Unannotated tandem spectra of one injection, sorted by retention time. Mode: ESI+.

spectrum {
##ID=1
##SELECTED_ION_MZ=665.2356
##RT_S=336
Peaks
352.1235   225;
351.1198   999;
338.1075   188;
337.1052   926
}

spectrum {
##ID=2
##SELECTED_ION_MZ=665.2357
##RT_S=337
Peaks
663.4313   45;
352.1231   243;
351.1201   999;
338.1078   127;
337.1041   806
}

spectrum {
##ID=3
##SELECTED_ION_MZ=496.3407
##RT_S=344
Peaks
496.3373   964;
478.3339   75;
390.1761   49;
325.2692   92;
321.2197   42;
313.2801   44;
261.1113   92;
246.9828   53;
214.0556   59;
186.0721   43;
185.0833   48;
184.0728   999;
179.1049   42;
165.0889   43;
151.1086   65;
124.9983   61;
105.1118   72;
104.1065   198;
97.1038   42;
86.0946   90
}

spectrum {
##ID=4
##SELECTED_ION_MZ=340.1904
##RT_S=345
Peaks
340.1907   739;
338.1060   999;
303.2348   50;
189.1154   44;
179.1304   193;
164.1083   43;
163.0758   102;
161.0606   124;
138.0967   66;
131.0503   93;
121.1041   44;
112.0790   83;
105.0320   67;
86.0962   55;
84.0796   62
}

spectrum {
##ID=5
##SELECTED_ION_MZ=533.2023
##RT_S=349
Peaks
504.1406   70;
503.1391   168;
363.1293   102;
362.1279   999;
163.0755   163;
105.0332   136
}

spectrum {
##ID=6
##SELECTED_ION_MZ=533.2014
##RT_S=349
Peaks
531.3562   155;
531.2658   64;
504.1342   49;
503.1384   178;
362.1290   999;
215.0216   60;
163.0752   225;
105.0351   83
}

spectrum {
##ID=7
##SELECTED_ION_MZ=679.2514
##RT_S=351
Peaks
367.1431   44;
366.1412   107;
365.1378   622;
338.1067   112;
337.1049   999
}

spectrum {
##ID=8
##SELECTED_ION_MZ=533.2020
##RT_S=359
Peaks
503.1386   148;
399.1123   80;
363.1325   115;
362.1282   999;
301.1098   63;
215.0238   41;
197.0135   47;
163.0750   213;
105.0334   121
}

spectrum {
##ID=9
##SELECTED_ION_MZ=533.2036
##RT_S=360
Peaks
521.1477   43;
504.1420   48;
503.1378   130;
399.1116   70;
363.1331   106;
362.1294   999;
215.0233   62;
163.0757   164;
105.0336   84
}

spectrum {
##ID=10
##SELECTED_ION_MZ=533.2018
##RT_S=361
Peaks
521.1474   56;
504.1399   48;
503.1379   129;
399.1121   82;
363.1306   112;
362.1287   999;
301.1098   44;
163.0757   148;
105.0334   98
}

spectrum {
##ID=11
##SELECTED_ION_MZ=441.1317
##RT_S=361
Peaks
164.0780   131;
163.0754   999;
105.0347   61;
101.0713   206
}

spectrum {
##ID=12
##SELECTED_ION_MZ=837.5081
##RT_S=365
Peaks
837.5035   999;
835.5262   313;
835.4280   15;
835.0267   311;
834.9136   15;
834.0560   16;
827.0139   18;
826.5154   15;
794.9537   22;
794.4449   18;
451.2309   24;
407.2047   24;
309.1910   21;
291.2319   27;
247.2052   56;
221.1389   23;
177.1130   42;
147.0820   22;
133.0869   88;
131.0687   16;
121.0649   15;
89.0587   76
}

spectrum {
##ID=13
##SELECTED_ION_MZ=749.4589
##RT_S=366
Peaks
749.4515   999;
747.4759   325;
746.9734   393;
746.4387   23;
738.4586   22;
706.4066   19;
451.2318   26;
407.2088   24;
291.2322   44;
265.1654   36;
247.2072   58;
243.1535   29;
221.1384   47;
199.1248   23;
177.1118   71;
144.0781   26;
133.0863   122;
131.0712   19;
121.0646   22;
102.0670   19;
89.0602   105;
87.0436   19
}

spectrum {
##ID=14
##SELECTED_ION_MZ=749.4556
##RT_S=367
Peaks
749.4507   999;
747.4738   409;
746.9727   506;
746.4412   28;
738.9594   40;
738.4606   41;
291.2332   51;
265.1645   38;
247.2063   43;
243.1518   36;
221.1403   60;
199.1266   29;
177.1121   98;
175.0970   25;
133.0859   108;
89.0593   73;
87.0434   21
}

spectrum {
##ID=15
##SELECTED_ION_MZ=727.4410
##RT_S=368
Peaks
727.4373   999;
725.4603   346;
724.9586   442;
724.4299   25;
716.9470   36;
716.4490   32;
335.2580   18;
291.2317   41;
265.1649   26;
247.2057   38;
243.1534   34;
221.1378   46;
199.1272   22;
177.1128   70;
133.0861   94;
121.0643   19;
89.0596   82;
87.0436   19
}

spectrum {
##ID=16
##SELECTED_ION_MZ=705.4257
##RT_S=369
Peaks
705.4232   999;
703.4490   261;
702.9462   350;
702.4178   21;
694.9321   34;
694.4313   33;
451.2295   19;
407.2043   22;
365.1371   52;
291.2309   31;
265.1642   29;
247.2068   39;
221.1390   33;
199.1263   22;
177.1118   62;
144.0772   23;
133.0860   111;
127.1487   15;
121.0648   21;
89.0595   61;
87.0446   16;
85.1007   17
}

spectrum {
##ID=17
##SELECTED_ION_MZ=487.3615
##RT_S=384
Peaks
487.3602   999;
485.3471   143;
485.2915   16;
484.2735   8;
460.7705   6;
440.2363   7;
395.2060   6;
378.2211   7;
361.2175   9;
360.3014   7;
323.2346   7;
232.1374   8;
211.1301   6;
211.0519   6;
210.1106   11;
191.1368   6;
188.1060   6;
133.0852   31;
127.1081   6;
89.0610   15;
87.0424   6;
85.1026   6
}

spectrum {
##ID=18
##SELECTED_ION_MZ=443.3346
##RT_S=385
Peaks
443.3357   999;
441.7550   9;
441.3850   9;
441.3216   110;
441.1722   7;
428.9460   8;
425.3159   7;
387.1515   9;
349.7185   8;
311.1980   8;
296.1924   7;
285.1747   7;
264.2431   8;
227.1216   7;
219.0508   8;
213.1318   7;
177.1096   7;
165.0960   10;
163.0760   14;
133.0838   8;
121.1009   9;
89.0523   10
}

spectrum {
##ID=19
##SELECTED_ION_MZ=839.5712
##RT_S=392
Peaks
839.5721   999;
837.6318   7;
836.6237   31;
835.6185   42;
133.0845   10;
89.0578   7
}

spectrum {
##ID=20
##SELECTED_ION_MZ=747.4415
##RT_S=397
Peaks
446.2368   219;
445.2326   999;
389.1700   58
}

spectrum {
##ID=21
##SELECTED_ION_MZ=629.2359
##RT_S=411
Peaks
629.2392   999;
627.4681   20;
611.4623   38;
551.3295   19;
507.2039   47;
410.1329   25;
409.1245   242;
382.1815   25;
338.1056   63;
337.1012   29;
326.2026   49;
325.1996   100;
311.2534   24;
289.2548   22;
262.1131   19;
261.1088   220;
177.1124   38;
163.0703   22;
149.0583   27;
133.0848   82;
124.0904   21;
89.0580   23
}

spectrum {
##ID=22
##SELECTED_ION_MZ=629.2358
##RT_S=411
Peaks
629.2360   999;
627.4266   19;
612.4659   15;
611.4716   72;
508.2060   38;
507.1950   111;
427.3544   20;
410.1282   33;
409.1237   203;
338.1109   26;
337.1057   31;
326.1971   15;
325.1978   146;
261.1087   140;
189.0161   23;
177.1121   30;
171.0420   18;
163.0755   16;
149.0612   32;
133.0801   19;
89.0594   24;
85.1030   30
}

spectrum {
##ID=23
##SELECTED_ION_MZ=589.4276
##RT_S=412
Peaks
589.4277   999;
587.4113   65;
587.3406   22;
587.3054   23;
586.5196   14;
586.4738   20;
586.4251   22;
586.3204   16;
551.4177   15;
543.5795   16;
500.1166   16;
491.2719   22;
459.2423   17;
434.2233   13;
409.3543   32;
375.9631   14;
352.2588   14;
308.1239   19;
307.2448   15;
257.1980   14;
248.0980   17;
81.0713   16
}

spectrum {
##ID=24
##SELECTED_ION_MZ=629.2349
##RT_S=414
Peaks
629.2362   999;
612.4735   27;
593.2973   31;
508.1825   29;
507.2019   69;
415.2510   25;
410.1274   39;
409.1220   105;
383.2669   26;
339.2218   25;
338.1107   46;
325.1961   96;
262.1131   56;
261.1120   122;
195.1276   25;
179.0197   28;
163.1134   27;
163.0739   29;
145.1102   24;
139.0743   39;
131.0778   24;
89.0608   32
}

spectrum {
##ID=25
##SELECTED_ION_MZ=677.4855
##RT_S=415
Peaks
677.4816   999;
675.4688   16;
675.4138   27;
674.5162   35;
674.3975   15;
660.4697   15;
585.6837   15;
397.3427   25;
366.1406   66;
365.1379   361;
355.2802   17;
338.1055   48;
337.1015   180;
279.1180   18;
167.0697   18;
140.0724   23;
139.1112   18
}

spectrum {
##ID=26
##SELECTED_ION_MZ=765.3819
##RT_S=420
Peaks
763.4516   67;
762.4767   71;
452.2676   306;
451.2654   999;
449.3164   48;
338.1104   84;
337.1071   501
}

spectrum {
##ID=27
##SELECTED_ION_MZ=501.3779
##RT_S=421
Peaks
501.3761   999;
499.3749   205;
499.3033   9;
156.0190   8;
155.0111   13
}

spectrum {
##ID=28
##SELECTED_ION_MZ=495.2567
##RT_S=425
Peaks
495.2560   999;
493.3491   133;
479.3900   35;
475.2608   30;
440.1953   46;
439.1849   77;
383.1324   46;
344.2158   34;
327.0692   42;
283.1749   41;
249.1422   30;
229.0553   51;
207.0962   31;
201.1634   43;
173.0204   33;
155.0104   157;
135.0913   31;
133.0884   60;
127.1474   30;
109.0953   37;
89.0586   46;
85.1002   29
}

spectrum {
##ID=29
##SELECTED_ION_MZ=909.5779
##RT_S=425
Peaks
909.5789   999;
907.5962   52;
907.5234   93;
906.6159   57;
906.5141   53;
905.6234   119;
905.5200   77;
864.5703   68;
863.5676   56;
853.9899   41;
816.3129   56;
748.7003   41;
746.2695   41;
598.2637   49;
591.3547   43;
415.2857   41;
401.3086   57;
351.1718   43;
337.1224   51;
323.2561   47;
256.0793   61;
151.1151   41
}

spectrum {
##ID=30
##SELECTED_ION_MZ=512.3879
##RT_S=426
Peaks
512.3908   81;
369.3528   120;
143.0272   59;
142.0264   999
}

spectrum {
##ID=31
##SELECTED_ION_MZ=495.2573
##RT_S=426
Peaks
495.2572   999;
493.3703   82;
493.3083   238;
479.4022   90;
479.3579   88;
439.1921   276;
396.2947   104;
395.3159   88;
340.3615   85;
337.1176   82;
336.2953   126;
322.3388   79;
273.2993   79;
258.2263   74;
245.1874   82;
231.1799   85;
217.1942   96;
201.1591   134;
155.0080   181;
143.1133   74;
97.1053   82;
85.1019   77
}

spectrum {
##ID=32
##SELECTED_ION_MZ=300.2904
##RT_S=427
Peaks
298.3459   999;
283.2731   338;
283.1794   446;
282.2744   972;
265.2516   581;
257.1371   338;
247.2353   567;
209.1980   284;
201.1635   257;
190.1668   513;
183.1158   270;
173.0993   459;
166.1693   270;
135.1160   432;
128.1059   243;
125.0966   338;
97.0891   365;
97.0638   662;
86.0944   392;
85.1001   284;
83.0872   662;
81.0688   365
}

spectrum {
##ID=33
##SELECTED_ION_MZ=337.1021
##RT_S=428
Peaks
337.1053   999;
335.2636   145;
317.2516   14;
280.2016   14;
279.1954   24;
228.8455   8;
212.8040   8;
191.1840   9;
135.1176   7;
109.0651   16;
82.0747   7
}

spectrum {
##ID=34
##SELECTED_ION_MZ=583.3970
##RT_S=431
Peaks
583.3940   999;
581.3972   54;
581.2943   84;
575.3665   44;
573.4065   33;
568.4565   66;
567.4443   93;
565.3075   39;
550.4738   33;
435.7766   33;
427.3562   33;
355.2375   33;
337.0927   42;
283.1698   39;
267.1574   33;
245.1801   35;
244.1672   40;
175.1372   72;
174.1065   35;
133.0864   57;
131.0681   34;
89.0599   99
}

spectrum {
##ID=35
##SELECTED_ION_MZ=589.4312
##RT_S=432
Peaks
589.4310   999;
587.3511   23;
587.2690   25;
586.2484   59;
578.3043   21;
571.3919   31;
443.3348   19;
429.3742   85;
413.3691   23;
412.3688   130;
411.3637   468;
411.2925   22;
333.2819   22;
159.1174   28;
157.1042   23
}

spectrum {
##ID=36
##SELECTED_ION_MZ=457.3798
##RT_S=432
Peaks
455.3469   411;
441.3459   112;
440.3581   265;
439.3550   999;
439.2806   78;
438.1740   78;
422.3473   224;
421.3468   841;
313.2511   87;
303.2741   78;
265.2497   146;
265.1924   148;
253.1960   83;
193.1599   97;
189.1627   97;
180.2248   95;
163.1464   153;
159.1142   75;
145.0994   129;
137.1004   119;
135.0800   75;
109.1082   102
}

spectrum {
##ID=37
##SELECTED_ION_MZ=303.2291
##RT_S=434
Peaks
303.2325   999;
288.2393   164;
287.2333   289;
269.2206   219;
259.2510   250;
258.9489   234;
249.1813   180;
234.1591   164;
233.1353   140;
230.2036   156;
201.1571   258;
201.1231   226;
171.1211   180;
163.1087   148;
145.0846   913;
141.0496   180;
135.1142   187;
109.0731   187;
107.0846   148;
95.0834   164;
89.0221   507;
80.0495   546
}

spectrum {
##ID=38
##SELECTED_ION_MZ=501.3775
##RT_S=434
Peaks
501.3734   999;
499.3748   286;
499.2767   29;
498.3837   16;
498.3504   19;
498.2821   27;
483.3754   18;
467.3540   13;
379.3062   12;
325.2929   13;
321.1916   14;
311.2574   14;
273.2756   13;
211.8785   15;
192.1065   13;
142.9482   50;
110.0738   15
}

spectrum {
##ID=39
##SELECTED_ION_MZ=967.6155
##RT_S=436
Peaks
967.6132   999;
965.6588   41;
965.5364   94;
964.6566   51;
964.5947   44;
964.0746   49;
963.6666   107;
925.3945   41;
921.6116   84;
880.5663   52;
846.7802   44;
846.4638   41;
616.4410   57;
615.4189   204;
523.3397   47;
521.3519   45;
509.3535   43;
497.2655   52;
493.3660   40;
319.0955   44;
237.1698   41;
142.0281   49
}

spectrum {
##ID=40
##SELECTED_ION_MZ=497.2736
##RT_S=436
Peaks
497.2734   999;
495.3294   45;
495.2584   55;
494.5762   35;
479.3975   42;
479.3418   20;
477.3324   21;
463.3100   26;
459.4091   24;
442.2094   37;
441.2098   105;
441.1608   41;
440.3446   25;
408.0853   22;
393.1915   20;
386.1454   21;
385.1488   80;
311.2501   26;
257.1487   19;
170.0583   20;
161.1038   22;
143.0310   19
}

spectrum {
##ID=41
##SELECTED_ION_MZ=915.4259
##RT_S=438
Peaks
603.3146   58;
602.3154   383;
601.3121   999;
545.2513   46;
315.0970   87;
259.0314   74
}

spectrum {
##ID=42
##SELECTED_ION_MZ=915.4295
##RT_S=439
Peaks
603.3159   61;
602.3161   333;
601.3121   999;
527.2380   41;
315.0995   115;
179.0688   46
}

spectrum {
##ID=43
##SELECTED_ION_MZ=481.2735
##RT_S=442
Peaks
481.2766   999;
479.3513   70;
479.3227   65;
479.2583   631;
479.2005   52;
478.4035   67;
478.3530   70;
447.3754   47;
445.3229   52;
425.2054   77;
423.1918   110;
367.1324   54;
313.9433   62;
298.2224   45;
252.2101   44;
237.0822   45;
225.1105   49;
189.0057   40;
149.0956   44;
134.0710   54;
129.1266   94;
85.0975   42
}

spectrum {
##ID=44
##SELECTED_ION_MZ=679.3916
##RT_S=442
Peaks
677.4658   159;
677.4130   285;
677.3575   77;
676.4514   65;
676.4025   53;
627.3727   48;
579.3190   156;
449.1874   60;
367.1363   51;
366.1392   265;
365.1355   999;
338.1020   59;
337.1046   623;
298.1800   49;
281.1057   67;
262.9971   76;
234.9966   48;
184.0731   182;
163.0724   62;
153.1239   46;
101.0722   505;
99.0819   52
}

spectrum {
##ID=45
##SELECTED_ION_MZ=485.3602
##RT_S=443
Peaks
485.3596   999;
483.3800   305;
483.2205   25;
482.3846   26;
482.3270   27;
469.5559   21;
466.4267   24;
451.3242   17;
443.3119   26;
355.2938   22;
336.1480   17;
333.1926   17;
322.2742   27;
311.2798   22;
296.1801   21;
270.1620   24;
269.1675   17;
259.1551   28;
254.1411   17;
192.0935   19;
157.0907   17;
81.0333   20
}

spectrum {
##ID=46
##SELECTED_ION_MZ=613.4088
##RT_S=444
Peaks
613.4077   999;
611.3919   44;
610.9399   34;
610.3654   32;
604.1054   37;
601.9122   30;
541.9551   37;
431.4125   34;
412.3684   52;
371.2494   33;
347.2612   31;
317.1716   57;
287.1818   29;
273.1854   56;
260.2109   39;
255.1651   31;
195.1194   28;
176.0578   30;
175.1339   35;
142.0341   29;
117.0934   71;
87.9451   28
}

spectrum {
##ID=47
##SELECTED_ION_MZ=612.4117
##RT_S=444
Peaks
612.4153   999;
610.4376   70;
609.3452   39;
609.2728   27;
534.3900   27;
447.2959   24;
429.3677   36;
425.3333   28;
412.3759   25;
411.3611   37;
337.1120   28;
287.2072   27;
269.1860   32;
244.1777   24;
221.1592   39;
220.7616   26;
205.1982   30;
198.9931   24;
186.1270   58;
175.1342   53;
117.0905   67;
81.0281   26
}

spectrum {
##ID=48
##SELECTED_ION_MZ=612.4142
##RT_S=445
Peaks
612.4157   999;
610.4388   45;
609.9468   44;
609.3510   67;
608.8737   76;
601.9364   52;
601.4279   35;
596.3215   31;
505.3257   42;
310.1810   32;
296.1937   32;
273.1849   76;
269.1437   49;
252.1875   31;
237.0517   41;
215.1484   62;
186.1297   72;
180.9887   38;
151.1098   42;
133.0688   39;
117.0904   122;
89.0245   42
}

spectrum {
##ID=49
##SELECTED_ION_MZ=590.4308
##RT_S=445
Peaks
588.3898   143;
587.4470   301;
587.3733   160;
536.2719   108;
534.2521   102;
533.3166   102;
533.2537   204;
430.3782   116;
397.2218   105;
379.2008   138;
277.3050   105;
233.1764   654;
227.0886   116;
215.1681   149;
204.1605   152;
180.9885   160;
175.1318   999;
171.0297   138;
143.0352   146;
117.0905   665;
115.0753   177;
102.0610   99
}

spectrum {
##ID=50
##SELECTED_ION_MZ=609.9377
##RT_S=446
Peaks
609.9322   300;
608.3724   999;
607.4175   342;
607.3421   156;
606.4100   179;
601.9324   140;
595.3271   156;
591.4470   152;
412.3782   156;
307.1971   152;
273.1884   194;
244.1757   376;
244.0976   175;
215.1478   388;
215.1226   171;
180.9903   201;
175.1341   152;
157.1032   247;
129.0681   144;
117.0894   198;
101.0988   152;
81.0347   140
}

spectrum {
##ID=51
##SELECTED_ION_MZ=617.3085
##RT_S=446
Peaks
617.3054   999;
615.4263   118;
614.4227   106;
613.9161   78;
613.4254   38;
600.4369   24;
547.3421   25;
487.1871   25;
478.2523   29;
401.2870   42;
389.1751   32;
383.2892   25;
331.0849   46;
317.1706   38;
315.0977   58;
275.0269   46;
270.1390   39;
269.1344   71;
259.0310   53;
227.1708   24;
167.0672   34;
120.1012   24
}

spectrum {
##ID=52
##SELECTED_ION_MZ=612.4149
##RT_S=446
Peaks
612.4158   999;
610.4607   55;
609.9332   38;
609.8734   45;
609.4201   64;
609.3311   42;
609.2807   34;
608.8694   48;
601.9510   48;
599.4326   39;
399.3284   34;
315.0964   42;
313.1951   35;
311.1208   41;
295.1878   38;
273.1841   37;
269.1355   37;
215.1470   53;
186.1228   52;
175.1295   64;
159.1358   32;
142.9515   43
}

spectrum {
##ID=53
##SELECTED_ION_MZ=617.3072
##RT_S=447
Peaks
617.3087   999;
615.4592   66;
615.4136   89;
615.3409   50;
614.4811   32;
614.4083   88;
613.9213   54;
613.4018   80;
611.0051   33;
599.4321   30;
543.2237   46;
515.2443   32;
401.2867   54;
389.1685   68;
331.0952   36;
315.0926   61;
269.1324   56;
179.0687   39;
177.0267   39;
164.9305   36;
155.1120   29;
133.0497   31
}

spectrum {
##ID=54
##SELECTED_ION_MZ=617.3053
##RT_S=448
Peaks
617.3092   999;
615.4516   95;
615.3264   35;
614.4067   49;
613.9147   63;
599.4293   51;
567.8895   39;
487.1658   46;
401.2867   97;
389.1694   75;
365.3002   34;
348.3008   39;
333.1117   34;
331.0915   59;
317.1723   105;
315.0985   130;
275.0300   86;
269.1420   118;
259.0515   67;
251.1277   39;
179.0714   64;
177.0302   67
}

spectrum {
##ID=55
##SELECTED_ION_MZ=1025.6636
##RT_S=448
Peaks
1025.6603   999;
1023.7137   36;
1021.7092   64;
1021.6446   44;
980.6734   77;
979.6622   49;
801.8809   42;
702.4826   40;
617.3024   46;
593.6425   51;
579.4189   38;
573.3689   46;
567.3148   40;
565.3224   44;
552.3233   45;
551.3256   52;
488.3184   51;
376.3390   42;
227.1243   39;
201.0877   35;
141.0723   40;
87.0429   161
}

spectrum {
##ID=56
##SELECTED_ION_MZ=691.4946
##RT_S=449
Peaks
691.4945   999;
689.4607   187;
689.3556   68;
688.5635   55;
688.4354   71;
685.9460   40;
685.4338   102;
671.4374   33;
536.1284   33;
518.3060   37;
516.3457   36;
510.4113   33;
365.1365   36;
355.8630   36;
337.1068   102;
319.2911   36;
293.2101   41;
293.1195   34;
163.0780   50;
143.1136   33;
125.0948   32;
85.0999   39
}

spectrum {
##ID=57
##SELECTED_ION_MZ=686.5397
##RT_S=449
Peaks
686.5421   999;
684.4572   454;
683.9873   515;
683.4670   313;
682.5497   353;
670.5016   383;
591.3607   323;
547.2615   373;
525.3806   353;
441.2623   303;
387.2328   434;
387.2100   353;
375.3031   293;
369.1911   313;
281.7681   343;
279.2321   434;
265.0609   353;
227.9328   333;
183.1017   363;
133.0871   686;
119.0829   303;
103.0357   343
}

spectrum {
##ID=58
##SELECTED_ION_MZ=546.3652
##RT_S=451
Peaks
544.3886   236;
543.3857   531;
456.2654   269;
455.2668   633;
449.2542   111;
382.1996   158;
381.1911   999;
325.1261   467;
307.1138   111;
269.0634   268;
251.0546   745;
241.0711   110;
224.0680   116;
223.0609   470;
207.0634   88;
205.0493   121;
195.0682   108;
179.0706   191;
178.0585   108;
177.0538   509;
169.0497   160;
135.0818   114
}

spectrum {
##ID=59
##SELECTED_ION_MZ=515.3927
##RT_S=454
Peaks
515.3911   999;
513.4251   18;
513.3494   59;
512.3461   28;
496.3608   17;
495.3655   20;
479.3700   16;
479.3188   16;
477.3365   27;
447.3519   15;
447.2791   15;
371.2185   15;
369.2395   17;
339.2827   25;
300.1545   18;
284.1889   15;
267.1025   16;
210.1022   21;
177.0901   15;
142.0286   113;
131.0713   16;
96.0863   15
}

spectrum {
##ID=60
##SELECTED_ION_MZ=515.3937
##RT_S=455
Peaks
515.3917   999;
513.3554   217;
512.3902   66;
512.3080   37;
509.3364   45;
498.4151   32;
496.3850   45;
472.3628   30;
299.2495   30;
235.0983   33;
234.1036   33;
193.1232   41;
192.1908   42;
189.1209   39;
149.0662   47;
143.0320   29;
142.0271   80;
124.9960   31;
115.1016   32;
95.0501   36;
85.0976   32;
84.0700   33
}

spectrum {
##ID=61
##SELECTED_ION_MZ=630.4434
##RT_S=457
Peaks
620.3846   256;
619.9008   648;
619.3935   428;
603.4000   110;
563.3873   128;
452.2769   125;
444.3568   122;
317.2160   107;
302.7132   152;
291.2105   119;
244.1643   360;
233.1704   288;
215.1485   351;
193.1233   119;
186.1213   518;
175.1326   850;
157.1065   184;
121.0684   104;
117.0909   999;
115.0732   104;
89.0616   163;
81.0315   146
}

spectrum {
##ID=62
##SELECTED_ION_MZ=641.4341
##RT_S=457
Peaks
641.4384   999;
639.4632   68;
639.4151   44;
639.3854   33;
638.9544   38;
638.4948   24;
638.3806   48;
621.4189   24;
545.3668   48;
469.3543   34;
439.3541   24;
337.1057   120;
325.2031   67;
247.2090   31;
244.1629   31;
233.1515   27;
215.1453   52;
187.1333   31;
186.1134   30;
175.1307   94;
117.0929   71;
89.0621   39
}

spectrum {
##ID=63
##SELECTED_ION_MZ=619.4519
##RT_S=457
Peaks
617.4371   651;
617.3342   208;
616.4413   212;
549.3347   159;
401.2870   151;
357.2604   174;
321.2389   163;
320.7542   159;
319.1898   288;
317.1755   590;
291.2172   269;
272.1786   140;
262.1949   185;
261.1126   140;
261.0548   219;
233.1734   647;
204.1563   227;
175.1341   999;
157.1224   148;
137.1033   174;
117.0897   734;
108.0882   321
}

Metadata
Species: Homo sapiens
Acquired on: maXis
Material: feces
Study: Danone fermentation study
Accession: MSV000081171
